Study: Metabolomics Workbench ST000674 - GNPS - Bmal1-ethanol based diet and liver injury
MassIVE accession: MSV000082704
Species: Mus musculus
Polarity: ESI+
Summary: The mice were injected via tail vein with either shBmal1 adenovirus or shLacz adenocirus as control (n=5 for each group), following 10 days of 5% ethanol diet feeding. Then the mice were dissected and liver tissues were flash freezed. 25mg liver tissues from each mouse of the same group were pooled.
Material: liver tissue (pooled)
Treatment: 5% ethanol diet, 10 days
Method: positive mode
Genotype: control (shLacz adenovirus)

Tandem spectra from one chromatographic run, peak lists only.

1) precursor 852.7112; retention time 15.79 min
{551.5038; 16 | 552.5106; 32 | 553.5123; 31 | 577.5174; 25 | 578.5208; 71 | 579.5278; 103 | 624.5079; 17 | 801.6372; 15 | 817.6628; 18 | 852.7134; 1000}

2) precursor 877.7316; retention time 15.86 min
{576.5074; 23 | 577.5182; 526 | 578.5224; 1000 | 603.5345; 276 | 604.5379; 628 | 860.7761; 40}

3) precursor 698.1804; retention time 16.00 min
{521.1414; 134 | 594.1713; 197 | 638.1601; 1000 | 656.1700; 68 | 698.1797; 524}

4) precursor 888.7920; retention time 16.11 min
{575.5060; 22 | 589.5174; 241 | 591.5339; 48 | 601.5179; 50 | 603.5344; 109 | 787.6027; 48 | 806.5643; 38 | 830.5664; 24 | 871.7607; 28 | 888.7936; 1000}

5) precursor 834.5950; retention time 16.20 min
{184.0734; 106 | 649.5182; 8 | 651.5363; 22 | 775.5226; 25 | 834.5993; 1000}

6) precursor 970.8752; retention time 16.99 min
{88.1134; 98 | 621.2948; 48 | 845.5455; 131 | 854.7211; 21 | 875.5880; 33 | 887.6239; 19 | 905.6376; 52 | 935.6780; 46 | 935.7054; 15 | 970.8731; 1000}

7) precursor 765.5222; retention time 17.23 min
{102.1290; 18 | 580.5339; 29 | 617.1797; 39 | 618.1818; 150 | 623.5059; 55 | 624.5078; 788 | 765.5278; 1000}

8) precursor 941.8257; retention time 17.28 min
{59.0637; 43 | 856.5792; 10 | 856.7465; 18 | 881.5714; 18 | 881.7540; 37 | 883.7610; 13 | 883.7874; 5 | 941.8276; 1000}

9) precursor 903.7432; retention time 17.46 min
{602.5225; 38 | 603.5347; 477 | 604.5382; 1000 | 605.5450; 21 | 606.5540; 34 | 630.5524; 22 | 886.7966; 57 | 903.7359; 575}

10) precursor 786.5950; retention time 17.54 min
{184.0732; 153 | 645.4849; 19 | 743.4637; 14 | 786.6013; 1000}

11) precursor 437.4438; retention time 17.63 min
{88.1137; 1000 | 149.0231; 702 | 150.0256; 289 | 280.1620; 162 | 336.2009; 222 | 350.2241; 159 | 377.1957; 353 | 377.2482; 764 | 392.2897; 911 | 420.3232; 273}

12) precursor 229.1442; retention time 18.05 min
{55.0583; 452 | 84.0973; 447 | 125.0009; 953 | 127.0854; 687 | 128.0773; 552 | 169.0938; 475 | 187.1007; 1000 | 187.1474; 667 | 211.1306; 929 | 212.1007; 887}

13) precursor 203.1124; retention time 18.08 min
{82.9996; 1000 | 101.0092; 797 | 102.0907; 89 | 143.0177; 204 | 143.0562; 835 | 151.0763; 48 | 162.0098; 42 | 185.0406; 53 | 186.0513; 54 | 203.1119; 247}

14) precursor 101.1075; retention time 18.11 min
{55.0598; 46 | 56.0613; 60 | 59.0637; 619 | 59.0902; 16 | 60.0492; 93 | 82.9992; 27 | 84.0879; 69 | 101.1093; 1000}

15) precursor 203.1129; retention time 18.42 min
{82.9999; 915 | 101.0092; 811 | 101.9742; 39 | 111.0046; 51 | 123.0819; 32 | 143.0195; 291 | 143.0539; 1000 | 151.0770; 48 | 161.0677; 37 | 161.9673; 25}

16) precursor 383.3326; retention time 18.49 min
{59.0641; 19 | 130.9332; 60 | 172.9798; 49 | 174.9245; 22 | 218.9472; 28 | 234.9811; 24 | 322.9900; 148 | 325.2862; 40 | 339.0037; 20 | 383.3318; 1000}

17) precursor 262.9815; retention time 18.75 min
{82.9991; 458 | 98.9762; 118 | 101.0096; 434 | 104.9939; 472 | 143.0191; 336 | 143.0545; 1000 | 203.0454; 97 | 203.0755; 328 | 203.1105; 644 | 262.9800; 978}

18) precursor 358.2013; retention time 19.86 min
{91.0566; 25 | 152.0611; 33 | 165.0682; 29 | 215.0256; 28 | 227.0857; 21 | 228.0923; 27 | 229.0374; 22 | 256.9647; 102 | 341.0942; 1000 | 358.2028; 120}
